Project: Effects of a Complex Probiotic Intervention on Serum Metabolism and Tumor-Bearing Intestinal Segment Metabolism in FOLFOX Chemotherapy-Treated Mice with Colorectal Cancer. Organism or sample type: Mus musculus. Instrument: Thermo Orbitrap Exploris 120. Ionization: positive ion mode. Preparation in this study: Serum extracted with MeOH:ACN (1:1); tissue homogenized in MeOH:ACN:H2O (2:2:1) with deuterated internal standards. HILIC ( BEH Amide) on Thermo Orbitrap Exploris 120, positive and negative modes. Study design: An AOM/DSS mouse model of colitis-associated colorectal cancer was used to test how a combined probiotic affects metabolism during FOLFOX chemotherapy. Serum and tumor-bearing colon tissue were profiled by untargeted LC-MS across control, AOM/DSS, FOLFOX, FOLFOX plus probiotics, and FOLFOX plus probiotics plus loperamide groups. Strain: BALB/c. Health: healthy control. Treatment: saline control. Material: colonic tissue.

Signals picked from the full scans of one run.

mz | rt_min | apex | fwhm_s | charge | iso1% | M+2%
85.137 | 3.15 | 3.4e5 | 4 | - | - | -
85.152 | 3.15 | 3.1e5 | 3 | - | - | -
369.987 | 3.15 | 2.7e5 | 7 | - | - | -
107.114 | 3.15 | 2.7e5 | 3 | - | - | -
85.135 | 3.16 | 1.1e6 | 5 | - | - | -
177.087 | 3.16 | 7.8e5 | 3 | - | - | -
130.086 | 3.16 | 5.9e5 | 5 | - | - | -
252.998 | 3.16 | 2.7e5 | 5 | - | - | -
277.827 | 3.16 | 2.6e5 | 11 | - | - | -
146.081 | 3.17 | 1.1e6 | 5 | - | - | -
217.118 | 3.17 | 1.1e6 | 3 | - | - | -
332.031 | 3.17 | 7.4e5 | 8 | 1 | 10 | 12
267.998 | 3.17 | 4.8e5 | 4 | - | - | -
85.127 | 3.17 | 4.5e5 | 4 | - | - | -
276.065 | 3.17 | 4.2e5 | 7 | - | - | -
277.049 | 3.17 | 3.4e5 | 7 | - | - | -
142.035 | 3.17 | 2.5e5 | 12 | - | - | -
259.038 | 3.17 | 2.5e5 | 8 | - | - | -
196.097 | 3.18 | 1.3e6 | 3 | - | - | -
305.954 | 3.18 | 5.0e5 | 4 | - | - | -
230.042 | 3.18 | 4.4e5 | 4 | - | - | -
186.112 | 3.18 | 4.3e5 | 5 | - | - | -
285.119 | 3.18 | 4.1e5 | 3 | - | - | -
131.118 | 3.18 | 3.8e5 | 7 | - | - | -
124.024 | 3.18 | 3.8e5 | 13 | - | - | -
302.219 | 3.18 | 3.2e5 | 4 | - | - | -
300.811 | 3.18 | 2.2e5 | 11 | - | - | -
130.097 | 3.20 | 2.6e6 | 14 | 1 | 6 | -
184.090 | 3.20 | 1.8e6 | 3 | 1 | 10 | 5
201.117 | 3.20 | 1.0e6 | 3 | 1 | 22 | -
378.081 | 3.20 | 9.4e5 | 3 | - | - | -
244.058 | 3.20 | 7.6e5 | 3 | - | - | -
228.080 | 3.20 | 5.7e5 | 3 | - | - | -
282.014 | 3.20 | 4.8e5 | 3 | - | - | -
319.970 | 3.20 | 4.4e5 | 3 | - | - | -
274.274 | 3.20 | 4.3e5 | 10 | - | - | -
199.119 | 3.20 | 4.1e5 | 3 | - | - | -
168.077 | 3.20 | 4.0e5 | 6 | - | - | -
416.037 | 3.20 | 3.6e5 | 3 | - | - | -
157.097 | 3.20 | 2.7e5 | 6 | - | - | -
283.062 | 3.21 | 3.1e6 | 3 | 1 | 10 | 9
148.097 | 3.21 | 2.8e6 | 8 | 1 | 7 | -
317.193 | 3.21 | 2.6e6 | 7 | 1 | 12 | -
156.149 | 3.21 | 5.3e5 | 9 | - | - | -
144.102 | 3.21 | 5.1e5 | 3 | - | - | -
120.011 | 3.21 | 4.8e5 | 4 | - | - | -
120.106 | 3.21 | 4.2e5 | 8 | - | - | -
174.149 | 3.21 | 3.6e5 | 3 | - | - | -
152.057 | 3.21 | 3.4e5 | 3 | - | - | -
179.118 | 3.21 | 3.2e5 | 8 | - | - | -
216.868 | 3.21 | 3.1e5 | 11 | - | - | -
200.176 | 3.21 | 2.9e5 | 13 | - | - | -
104.071 | 3.22 | 3.1e6 | 3 | - | - | -
188.176 | 3.22 | 2.8e6 | 9 | 1 | 9 | -
165.051 | 3.22 | 1.9e6 | 12 | - | - | -
173.103 | 3.22 | 1.5e6 | 8 | - | - | -
206.102 | 3.22 | 1.3e6 | 7 | - | - | -
207.097 | 3.22 | 1.1e6 | 3 | - | - | -
132.102 | 3.22 | 1.0e6 | 14 | 1 | 9 | -
70.065 | 3.22 | 9.6e5 | 14 | - | - | -
188.103 | 3.22 | 8.9e5 | 3 | - | - | -
112.087 | 3.22 | 8.8e5 | 8 | - | - | -
97.076 | 3.22 | 7.2e5 | 8 | - | - | -
159.168 | 3.22 | 6.9e5 | 8 | - | - | -
205.118 | 3.22 | 6.0e5 | 8 | - | - | -
230.186 | 3.22 | 5.3e5 | 4 | - | - | -
109.076 | 3.22 | 4.7e5 | 6 | - | - | -
175.091 | 3.22 | 4.0e5 | 7 | - | - | -
162.899 | 3.22 | 3.6e5 | 13 | - | - | -
177.126 | 3.22 | 3.3e5 | 3 | - | - | -
329.182 | 3.22 | 2.8e5 | 3 | - | - | -
167.048 | 3.22 | 2.6e5 | 13 | - | - | -
555.073 | 3.22 | 2.6e5 | 3 | - | - | -
517.117 | 3.22 | 2.3e5 | 3 | - | - | -
195.113 | 3.22 | 2.3e5 | 5 | - | - | -
146.165 | 3.23 | 3.5e6 | 9 | 1 | 8 | -
118.086 | 3.23 | 2.6e6 | 8 | 1 | 5 | 6
160.901 | 3.23 | 2.4e6 | 13 | - | - | -
74.096 | 3.23 | 1.3e6 | 8 | - | - | -
234.133 | 3.23 | 1.2e6 | 3 | - | - | -
216.123 | 3.23 | 1.0e6 | 3 | - | - | -
160.108 | 3.23 | 9.4e5 | 4 | - | - | -
75.055 | 3.23 | 7.8e5 | 8 | - | - | -
181.028 | 3.23 | 7.7e5 | 13 | - | - | -
145.108 | 3.23 | 6.4e5 | 8 | - | - | -
120.107 | 3.23 | 5.6e5 | 14 | - | - | -
88.112 | 3.23 | 4.4e5 | 8 | - | - | -
127.123 | 3.23 | 3.7e5 | 12 | - | - | -
271.912 | 3.24 | 1.7e6 | 3 | - | - | -
140.002 | 3.24 | 8.8e5 | 12 | - | - | -
171.149 | 3.24 | 7.8e5 | 14 | 1 | 10 | -
309.868 | 3.24 | 7.7e5 | 3 | - | - | -
255.938 | 3.24 | 5.2e5 | 3 | - | - | -
146.980 | 3.24 | 4.7e5 | 7 | - | - | -
225.207 | 3.24 | 4.1e5 | 8 | - | - | -
150.058 | 3.24 | 3.2e5 | 12 | - | - | -
127.098 | 3.24 | 3.1e5 | 9 | - | - | -
229.155 | 3.24 | 3.0e5 | 8 | - | - | -
222.988 | 3.24 | 2.5e5 | 3 | - | - | -
102.128 | 3.24 | 2.3e5 | 12 | - | - | -
83.060 | 3.25 | 2.2e6 | 8 | - | - | -
147.076 | 3.25 | 2.1e6 | 5 | 1 | 6 | -
89.107 | 3.25 | 1.5e6 | 8 | - | - | -
241.155 | 3.25 | 1.2e6 | 9 | - | - | -
134.081 | 3.25 | 1.1e6 | 3 | - | - | -
144.982 | 3.25 | 9.3e5 | 8 | - | - | -
129.066 | 3.25 | 8.2e5 | 3 | - | - | -
84.081 | 3.25 | 4.2e5 | 8 | - | - | -
152.070 | 3.25 | 3.6e5 | 7 | - | - | -
320.163 | 3.25 | 3.4e5 | 3 | - | - | -
88.076 | 3.25 | 3.3e5 | 5 | - | - | -
74.071 | 3.25 | 3.0e5 | 8 | - | - | -
117.102 | 3.25 | 2.7e5 | 8 | - | - | -
140.118 | 3.25 | 2.6e5 | 7 | - | - | -
106.086 | 3.25 | 2.5e5 | 7 | - | - | -
136.062 | 3.25 | 2.5e5 | 7 | - | - | -
103.050 | 3.26 | 2.5e6 | 3 | - | - | -
72.081 | 3.26 | 2.3e6 | 8 | 1 | 6 | -
114.066 | 3.26 | 1.5e6 | 8 | - | - | -
128.071 | 3.26 | 9.3e5 | 4 | - | - | -
258.145 | 3.26 | 8.6e5 | 3 | - | - | -
213.123 | 3.26 | 8.5e5 | 5 | - | - | -
292.175 | 3.26 | 7.1e5 | 3 | - | - | -
671.384 | 3.26 | 6.8e5 | 3 | - | - | -
182.092 | 3.26 | 6.5e5 | 3 | - | - | -
178.107 | 3.26 | 6.0e5 | 4 | - | - | -
314.171 | 3.26 | 5.9e5 | 3 | - | - | -
215.139 | 3.26 | 5.5e5 | 7 | - | - | -
357.224 | 3.26 | 5.3e5 | 4 | - | - | -
310.176 | 3.26 | 3.0e5 | 6 | - | - | -
172.144 | 3.26 | 2.9e5 | 3 | - | - | -
312.192 | 3.26 | 2.9e5 | 4 | - | - | -
326.207 | 3.26 | 2.6e5 | 5 | - | - | -
255.145 | 3.26 | 2.5e5 | 8 | - | - | -
407.228 | 3.26 | 2.5e5 | 3 | - | - | -
151.061 | 3.26 | 2.4e5 | 13 | - | - | -
163.050 | 3.26 | 2.3e5 | 7 | - | - | -
153.991 | 3.28 | 3.9e6 | 3 | - | - | -
92.016 | 3.28 | 3.5e6 | 3 | - | - | -
112.023 | 3.28 | 3.1e6 | 3 | - | - | -
288.203 | 3.28 | 2.8e6 | 3 | 1 | 13 | -
276.166 | 3.28 | 1.1e6 | 3 | - | - | -
86.060 | 3.28 | 7.9e5 | 2 | - | - | -
78.956 | 3.28 | 7.4e5 | 5 | - | - | -
156.077 | 3.28 | 6.9e5 | 3 | - | - | -
147.113 | 3.28 | 5.5e5 | 3 | - | - | -
258.110 | 3.28 | 5.0e5 | 2 | - | - | -
203.150 | 3.28 | 4.7e5 | 6 | - | - | -
116.082 | 3.28 | 4.3e5 | 7 | - | - | -
177.087 | 3.28 | 3.5e5 | 2 | - | - | -
86.096 | 3.28 | 3.0e5 | 14 | - | - | -
91.052 | 3.28 | 2.9e5 | 3 | - | - | -
360.751 | 3.28 | 2.7e5 | 4 | - | - | -
228.159 | 3.28 | 2.4e5 | 2 | - | - | -
144.927 | 3.29 | 1.6e6 | 3 | - | - | -
188.128 | 3.29 | 1.1e6 | 3 | - | - | -
203.139 | 3.29 | 6.6e5 | 3 | - | - | -
157.083 | 3.29 | 2.4e5 | 3 | - | - | -
279.975 | 3.30 | 3.8e6 | 3 | - | - | -
345.947 | 3.30 | 3.3e6 | 2 | - | - | -
361.979 | 3.30 | 2.9e6 | 2 | - | - | -
247.057 | 3.30 | 2.1e6 | 3 | - | - | -
174.011 | 3.30 | 1.7e6 | 3 | - | - | -
144.048 | 3.30 | 6.6e5 | 6 | - | - | -
120.966 | 3.30 | 2.7e5 | 9 | - | - | -
403.989 | 3.31 | 3.8e6 | 4 | - | - | -
284.972 | 3.31 | 2.7e6 | 5 | - | - | -
509.949 | 3.31 | 2.1e6 | 3 | - | - | -
649.998 | 3.31 | 1.6e6 | 2 | - | - | -
202.969 | 3.31 | 1.2e6 | 8 | - | - | -
443.982 | 3.31 | 9.8e5 | 3 | - | - | -
533.911 | 3.31 | 7.3e5 | 3 | - | - | -
308.934 | 3.31 | 6.8e5 | 6 | - | - | -
242.962 | 3.31 | 5.9e5 | 5 | - | - | -
294.939 | 3.31 | 5.2e5 | 7 | - | - | -
390.937 | 3.31 | 5.1e5 | 5 | - | - | -
708.913 | 3.31 | 4.7e5 | 5 | - | - | -
251.953 | 3.31 | 4.0e5 | 7 | - | - | -
670.874 | 3.31 | 3.5e5 | 7 | - | - | -
784.978 | 3.32 | 3.9e6 | 3 | - | - | -
516.987 | 3.32 | 3.5e6 | 3 | 1 | 15 | -
622.951 | 3.32 | 3.4e6 | 3 | - | - | -
726.936 | 3.32 | 3.1e6 | 3 | - | - | -
540.948 | 3.32 | 3.1e6 | 4 | 1 | 15 | -
761.016 | 3.32 | 3.0e6 | 2 | - | - | -
578.961 | 3.32 | 2.7e6 | 3 | - | - | -
458.945 | 3.32 | 2.4e6 | 4 | - | - | -
704.953 | 3.32 | 2.4e6 | 3 | 1 | 18 | -
808.939 | 3.32 | 2.3e6 | 2 | - | - | -
544.033 | 3.32 | 2.1e6 | 3 | - | - | -
472.997 | 3.32 | 1.9e6 | 3 | - | - | -
390.994 | 3.32 | 1.9e6 | 3 | - | - | -
520.919 | 3.32 | 1.7e6 | 5 | 1 | 42 | -
376.942 | 3.32 | 1.7e6 | 5 | - | - | -
254.983 | 3.32 | 1.6e6 | 3 | - | - | -
646.912 | 3.32 | 1.6e6 | 4 | - | - | -
518.966 | 3.32 | 1.5e6 | 4 | 1 | 17 | -
668.894 | 3.32 | 1.4e6 | 3 | - | - | -
728.915 | 3.32 | 1.4e6 | 3 | - | - | -
366.975 | 3.32 | 1.4e6 | 3 | - | - | -
586.891 | 3.32 | 1.3e6 | 5 | - | - | -
146.019 | 3.32 | 1.3e6 | 6 | - | - | -
144.985 | 3.32 | 1.2e6 | 5 | - | - | -
624.929 | 3.32 | 1.2e6 | 4 | - | - | -
542.927 | 3.32 | 1.2e6 | 5 | - | - | -
602.922 | 3.32 | 1.1e6 | 5 | - | - | -
706.932 | 3.32 | 1.1e6 | 3 | - | - | -
660.965 | 3.32 | 9.9e5 | 3 | - | - | -
564.909 | 3.32 | 9.8e5 | 5 | - | - | -
460.924 | 3.32 | 9.4e5 | 6 | - | - | -
732.001 | 3.32 | 9.2e5 | 3 | - | - | -
788.935 | 3.32 | 8.1e5 | 3 | - | - | -
810.916 | 3.32 | 7.9e5 | 3 | - | - | -
750.898 | 3.32 | 7.8e5 | 3 | - | - | -
448.978 | 3.32 | 7.4e5 | 3 | - | - | -
730.894 | 3.32 | 6.9e5 | 5 | - | - | -
270.978 | 3.32 | 6.5e5 | 4 | - | - | -
520.945 | 3.32 | 6.5e5 | 5 | - | - | -
492.908 | 3.32 | 6.5e5 | 2 | - | - | -
626.910 | 3.32 | 6.1e5 | 6 | - | - | -
228.022 | 3.32 | 5.9e5 | 3 | - | - | -
172.979 | 3.32 | 4.7e5 | 4 | - | - | -
393.035 | 3.32 | 4.7e5 | 3 | - | - | -
790.916 | 3.32 | 4.4e5 | 3 | - | - | -
336.986 | 3.32 | 4.4e5 | 3 | - | - | -
710.891 | 3.32 | 4.0e5 | 5 | - | - | -
344.984 | 3.32 | 3.9e5 | 8 | - | - | -
299.009 | 3.32 | 3.6e5 | 3 | - | - | -
271.973 | 3.32 | 3.6e5 | 3 | - | - | -
792.894 | 3.32 | 3.1e5 | 5 | - | - | -
472.939 | 3.32 | 2.8e5 | 4 | - | - | -
528.014 | 3.33 | 4.0e6 | 3 | - | - | -
586.056 | 3.33 | 3.7e6 | 3 | - | - | -
610.017 | 3.33 | 3.3e6 | 3 | - | - | -
493.098 | 3.33 | 3.3e6 | 3 | - | - | -
404.001 | 3.33 | 2.6e6 | 3 | - | - | -
155.056 | 3.33 | 2.6e6 | 3 | - | - | -
692.021 | 3.33 | 2.4e6 | 3 | - | - | -
551.975 | 3.33 | 2.3e6 | 3 | - | - | -
177.038 | 3.33 | 1.9e6 | 3 | - | - | -
668.059 | 3.33 | 1.8e6 | 3 | - | - | -
469.972 | 3.33 | 1.5e6 | 3 | - | - | -
529.993 | 3.33 | 1.5e6 | 3 | - | - | -
192.014 | 3.33 | 1.4e6 | 3 | - | - | -
633.979 | 3.33 | 1.3e6 | 3 | - | - | -
447.990 | 3.33 | 8.7e5 | 3 | - | - | -
198.022 | 3.33 | 5.3e5 | 3 | - | - | -
135.003 | 3.33 | 5.1e5 | 6 | - | - | -
695.979 | 3.33 | 4.8e5 | 3 | - | - | -
90.977 | 3.33 | 4.1e5 | 5 | - | - | -
328.035 | 3.34 | 2.4e6 | 3 | - | - | -
387.969 | 3.34 | 2.3e6 | 5 | - | - | -
317.081 | 3.34 | 1.5e6 | 3 | - | - | -
246.032 | 3.34 | 1.3e6 | 3 | - | - | -
369.085 | 3.34 | 1.1e6 | 3 | - | - | -
410.038 | 3.34 | 8.9e5 | 3 | - | - | -
449.969 | 3.34 | 7.4e5 | 4 | - | - | -
137.045 | 3.34 | 7.0e5 | 4 | - | - | -
509.965 | 3.34 | 5.2e5 | 3 | - | - | -
531.973 | 3.34 | 5.0e5 | 5 | - | - | -
268.015 | 3.34 | 5.0e5 | 3 | - | - | -
365.987 | 3.34 | 4.8e5 | 4 | - | - | -
210.956 | 3.35 | 3.0e6 | 7 | - | - | -
133.074 | 3.35 | 2.7e6 | 3 | - | - | -
438.916 | 3.35 | 2.5e6 | 7 | - | - | -
504.888 | 3.35 | 1.6e6 | 7 | - | - | -
648.891 | 3.35 | 8.0e5 | 6 | - | - | -
258.995 | 3.35 | 4.9e5 | 6 | - | - | -
493.933 | 3.35 | 4.9e5 | 5 | - | - | -
471.952 | 3.35 | 4.5e5 | 4 | - | - | -
511.970 | 3.35 | 4.2e5 | 3 | - | - | -
378.921 | 3.35 | 4.1e5 | 4 | - | - | -
533.952 | 3.35 | 3.4e5 | 3 | - | - | -
422.885 | 3.36 | 3.4e6 | 7 | - | - | -
400.903 | 3.36 | 2.1e6 | 7 | - | - | -
462.902 | 3.36 | 8.8e5 | 7 | - | - | -
277.006 | 3.36 | 7.0e5 | 4 | - | - | -
482.907 | 3.36 | 6.8e5 | 6 | - | - | -
544.906 | 3.36 | 6.4e5 | 7 | - | - | -
628.888 | 3.36 | 6.2e5 | 7 | - | - | -
309.986 | 3.36 | 5.8e5 | 7 | - | - | -
337.146 | 3.36 | 5.7e5 | 3 | - | - | -
650.871 | 3.36 | 5.6e5 | 7 | - | - | -
732.874 | 3.36 | 5.2e5 | 7 | - | - | -
544.881 | 3.36 | 5.1e5 | 8 | - | - | -
588.871 | 3.36 | 5.1e5 | 7 | - | - | -
351.996 | 3.36 | 5.0e5 | 7 | - | - | -
734.852 | 3.36 | 4.3e5 | 8 | - | - | -
355.039 | 3.36 | 3.1e5 | 7 | - | - | -
701.916 | 3.36 | 3.1e5 | 4 | - | - | -
672.853 | 3.36 | 2.7e5 | 4 | - | - | -
266.923 | 3.36 | 2.6e5 | 14 | - | - | -
356.913 | 3.37 | 3.7e6 | 7 | 1 | 6 | -
318.900 | 3.37 | 1.9e6 | 6 | - | - | -
592.829 | 3.37 | 1.1e6 | 5 | - | - | -
464.882 | 3.37 | 9.0e5 | 7 | - | - | -
348.100 | 3.37 | 8.1e5 | 3 | - | - | -
630.868 | 3.37 | 7.0e5 | 5 | - | - | -
822.793 | 3.37 | 6.7e5 | 5 | - | - | -
800.810 | 3.37 | 6.0e5 | 5 | - | - | -
524.904 | 3.37 | 5.9e5 | 5 | - | - | -
252.928 | 3.37 | 5.8e5 | 5 | - | - | -
614.812 | 3.37 | 5.8e5 | 4 | - | - | -
380.900 | 3.37 | 5.4e5 | 5 | - | - | -
968.777 | 3.37 | 5.4e5 | 5 | - | - | -
522.924 | 3.37 | 5.4e5 | 7 | - | - | -
329.007 | 3.37 | 5.3e5 | 11 | - | - | -
506.867 | 3.37 | 4.9e5 | 5 | - | - | -
782.776 | 3.37 | 4.8e5 | 4 | - | - | -
247.004 | 3.37 | 4.6e5 | 15 | - | - | -
411.010 | 3.37 | 4.3e5 | 6 | - | - | -
990.759 | 3.37 | 3.9e5 | 4 | - | - | -
882.814 | 3.37 | 3.8e5 | 4 | - | - | -
595.952 | 3.37 | 3.7e5 | 5 | - | - | -
758.814 | 3.37 | 3.6e5 | 5 | - | - | -
391.989 | 3.37 | 3.6e5 | 5 | - | - | -
617.933 | 3.37 | 2.9e5 | 5 | - | - | -
626.883 | 3.37 | 2.8e5 | 7 | - | - | -
345.200 | 3.39 | 2.8e6 | 3 | - | - | -
380.874 | 3.39 | 2.4e6 | 6 | - | - | -
266.098 | 3.39 | 2.0e6 | 3 | - | - | -
402.882 | 3.39 | 2.0e6 | 6 | - | - | -
353.228 | 3.39 | 1.9e6 | 3 | - | - | -
446.846 | 3.39 | 1.8e6 | 6 | - | - | -
632.848 | 3.39 | 1.3e6 | 5 | - | - | -
526.883 | 3.39 | 1.1e6 | 5 | - | - | -
125.021 | 3.39 | 1.0e6 | 3 | - | - | -
716.830 | 3.39 | 9.5e5 | 5 | 1 | 19 | -
676.811 | 3.39 | 9.3e5 | 5 | - | - | -
484.886 | 3.39 | 9.0e5 | 6 | - | - | -
652.849 | 3.39 | 8.7e5 | 5 | - | - | -
528.849 | 3.39 | 7.2e5 | 5 | - | - | -
738.811 | 3.39 | 6.6e5 | 5 | - | - | -
568.868 | 3.39 | 6.4e5 | 5 | - | - | -
552.811 | 3.39 | 6.4e5 | 5 | - | - | -
296.918 | 3.39 | 6.1e5 | 7 | - | - | -
530.829 | 3.39 | 6.0e5 | 5 | - | - | -
486.839 | 3.39 | 5.8e5 | 5 | - | - | -
375.958 | 3.39 | 5.3e5 | 5 | - | - | -
694.847 | 3.39 | 5.0e5 | 5 | - | - | -
566.889 | 3.39 | 4.6e5 | 7 | - | - | -
692.868 | 3.39 | 4.4e5 | 3 | - | - | -
798.832 | 3.39 | 4.2e5 | 4 | - | - | -
262.982 | 3.39 | 4.1e5 | 14 | - | - | -
208.938 | 3.39 | 3.4e5 | 7 | - | - | -
568.842 | 3.39 | 3.4e5 | 5 | - | - | -
796.853 | 3.39 | 3.3e5 | 3 | - | - | -
674.833 | 3.39 | 3.3e5 | 5 | - | - | -
760.793 | 3.39 | 2.9e5 | 5 | - | - | -
928.756 | 3.39 | 2.5e5 | 3 | - | - | -
689.905 | 3.39 | 2.3e5 | 4 | - | - | -
424.864 | 3.40 | 2.1e6 | 5 | - | - | -
570.847 | 3.40 | 1.8e6 | 5 | - | - | -
486.865 | 3.40 | 1.7e6 | 5 | - | - | -
654.829 | 3.40 | 1.3e6 | 5 | - | - | -
548.865 | 3.40 | 1.2e6 | 5 | - | - | -
462.878 | 3.40 | 1.1e6 | 6 | - | - | -
546.886 | 3.40 | 8.8e5 | 6 | - | - | -
590.850 | 3.40 | 5.3e5 | 5 | - | - | -
906.774 | 3.40 | 5.0e5 | 4 | - | - | -
736.832 | 3.40 | 4.2e5 | 4 | - | - | -
1052.758 | 3.40 | 4.0e5 | 4 | - | - | -
358.892 | 3.40 | 3.9e5 | 5 | - | - | -
714.850 | 3.40 | 3.3e5 | 3 | - | - | -
778.827 | 3.40 | 3.1e5 | 5 | - | - | -
438.860 | 3.40 | 2.4e5 | 5 | - | - | -
1136.739 | 3.40 | 2.3e5 | 3 | - | - | -
418.857 | 3.40 | 2.3e5 | 4 | - | - | -
100.113 | 3.40 | 2.2e5 | 5 | - | - | -
508.846 | 3.41 | 1.1e6 | 5 | - | - | -
884.793 | 3.41 | 6.6e5 | 4 | - | - | -
698.794 | 3.41 | 5.4e5 | 5 | - | - | -
610.863 | 3.41 | 4.1e5 | 4 | - | - | -
419.138 | 3.41 | 4.1e5 | 2 | - | - | -
335.927 | 3.41 | 2.9e5 | 9 | - | - | -
203.139 | 3.42 | 1.7e6 | 3 | - | - | -
290.884 | 3.42 | 7.4e5 | 9 | - | - | -
319.895 | 3.42 | 7.2e5 | 11 | - | - | -
359.888 | 3.42 | 4.1e5 | 9 | - | - | -
204.123 | 3.43 | 1.5e6 | 11 | - | - | -
250.892 | 3.43 | 5.8e5 | 11 | - | - | -
377.022 | 3.43 | 4.4e5 | 9 | - | - | -
332.895 | 3.43 | 3.1e5 | 10 | - | - | -
118.061 | 3.44 | 2.8e6 | 10 | - | - | -
539.915 | 3.44 | 4.0e5 | 3 | - | - | -
267.107 | 3.44 | 3.5e5 | 7 | - | - | -
234.108 | 3.44 | 3.0e5 | 4 | - | - | -
583.878 | 3.44 | 2.6e5 | 3 | - | - | -
605.860 | 3.44 | 2.2e5 | 3 | - | - | -
187.108 | 3.45 | 4.0e6 | 3 | - | - | -
331.932 | 3.45 | 2.2e6 | 3 | - | - | -
144.102 | 3.45 | 1.6e6 | 5 | 1 | 8 | -
307.971 | 3.45 | 1.5e6 | 3 | - | - | -
129.066 | 3.45 | 1.5e6 | 7 | - | - | -
347.963 | 3.45 | 1.3e6 | 3 | - | - | -
120.003 | 3.45 | 1.3e6 | 3 | - | - | -
265.960 | 3.45 | 1.3e6 | 3 | - | - | -
371.924 | 3.45 | 1.1e6 | 3 | - | - | -
133.074 | 3.45 | 9.4e5 | 8 | - | - | -
437.896 | 3.45 | 8.6e5 | 3 | - | - | -
